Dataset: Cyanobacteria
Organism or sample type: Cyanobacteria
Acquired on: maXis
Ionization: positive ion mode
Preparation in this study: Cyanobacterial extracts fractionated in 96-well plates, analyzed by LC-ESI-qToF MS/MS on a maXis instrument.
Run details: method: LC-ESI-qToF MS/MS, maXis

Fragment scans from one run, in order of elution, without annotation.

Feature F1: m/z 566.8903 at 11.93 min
158.965/57.8
216.926/7.8
226.781/9.2
226.951/68.7
230.938/7.6
240.263/7.5
284.293/7.2
294.938/17.8
362.927/100.0
430.915/39.1
431.911/12.0
466.528/6.9
499.413/96.4
500.413/19.3
501.424/7.5
534.352/7.3
563.364/7.8
564.596/20.4

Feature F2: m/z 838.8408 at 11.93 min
137.130/8.3
146.116/7.7
154.991/8.4
158.966/47.6
195.009/7.7
226.951/100.0
294.938/25.6
333.107/8.8
362.929/37.4
430.916/24.6
437.190/7.9
498.902/19.4
501.299/8.1
566.893/37.0
634.875/22.9
702.868/44.8
704.863/9.1
770.854/11.3

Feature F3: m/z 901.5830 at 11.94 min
198.070/13.5
226.953/100.0
294.937/13.5
362.926/18.4
430.915/15.0
498.899/14.3
559.233/14.3
563.274/27.3
566.890/20.4
623.290/10.9
634.863/18.6
702.861/21.2
770.842/17.6
822.591/11.9
870.579/11.5
897.688/14.7
899.761/13.1
901.583/37.6

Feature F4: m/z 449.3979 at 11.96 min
184.890/5.6
226.952/10.0
243.941/6.8
253.893/8.8
259.028/7.3
313.181/5.9
317.247/6.5
322.804/7.3
336.953/6.7
350.806/5.3
371.167/5.9
385.179/5.3
400.995/5.3
405.354/6.4
446.282/6.8
447.281/5.3
447.363/5.3
449.396/100.0

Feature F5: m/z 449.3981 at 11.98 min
133.958/3.8
158.964/4.9
188.982/3.3
216.917/3.4
226.954/6.7
228.278/3.5
243.939/3.5
259.028/5.7
261.026/3.9
350.831/3.6
352.798/3.5
371.166/3.9
373.301/4.4
405.321/3.3
432.273/3.3
447.241/3.6
447.284/4.5
449.394/100.0

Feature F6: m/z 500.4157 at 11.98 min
158.963/17.8
159.967/3.1
226.952/100.0
232.908/3.2
291.201/3.4
294.940/6.8
320.858/3.5
362.927/13.2
374.263/3.3
400.329/3.6
430.912/3.6
451.357/3.2
463.183/3.8
496.604/4.3
500.414/20.2

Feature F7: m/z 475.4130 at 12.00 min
107.078/4.1
132.988/3.9
133.980/3.6
200.952/3.5
202.992/3.1
226.949/7.9
231.216/3.7
263.129/3.7
288.034/2.9
312.807/3.9
380.145/3.3
406.725/3.3
434.365/3.5
472.267/3.3
473.327/5.0
473.362/2.9
473.397/7.3
475.412/100.0

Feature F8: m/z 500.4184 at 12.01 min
153.059/5.3
158.964/27.5
159.967/5.5
181.199/5.5
226.951/100.0
227.954/16.3
228.952/4.8
233.193/4.4
273.333/5.8
362.926/11.9
371.178/4.6
430.915/10.6
479.495/5.8
497.319/10.2
497.367/5.1
497.573/6.3
498.571/4.7
500.414/13.2

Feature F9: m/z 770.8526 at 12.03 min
158.965/25.4
195.007/8.7
226.952/100.0
292.935/7.3
296.988/7.6
362.929/15.2
387.314/8.3
430.914/38.4
431.913/12.6
498.900/24.6
543.344/7.3
566.882/22.7
617.549/15.2
631.568/7.5
634.876/17.0
702.856/12.6
767.658/8.7
768.568/7.3

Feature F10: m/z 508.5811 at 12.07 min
139.840/2.5
153.023/3.2
158.965/2.6
172.172/3.5
191.180/3.1
226.955/3.1
227.102/3.0
270.320/2.6
271.320/2.6
363.000/2.8
412.359/2.8
435.382/2.7
438.085/2.6
471.369/2.9
493.559/3.3
505.377/3.1
506.432/2.8
508.581/100.0

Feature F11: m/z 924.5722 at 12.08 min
158.965/5.4
226.952/8.4
475.411/5.1
537.225/32.9
538.234/8.1
539.226/11.6
613.240/16.5
614.245/7.6
645.271/9.4
646.265/6.3
677.984/4.9
787.834/4.9
789.987/6.3
920.553/5.1
921.542/5.7
922.008/100.0
923.016/22.8
924.569/15.9

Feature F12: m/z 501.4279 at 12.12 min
136.116/4.6
158.964/23.1
183.952/4.3
184.895/4.6
226.951/100.0
227.958/4.5
244.961/4.2
294.938/11.6
347.091/4.2
362.927/14.9
369.015/4.3
430.912/6.1
464.276/5.1
466.314/4.4
468.302/5.1
499.360/7.5
499.413/18.7
501.427/15.5
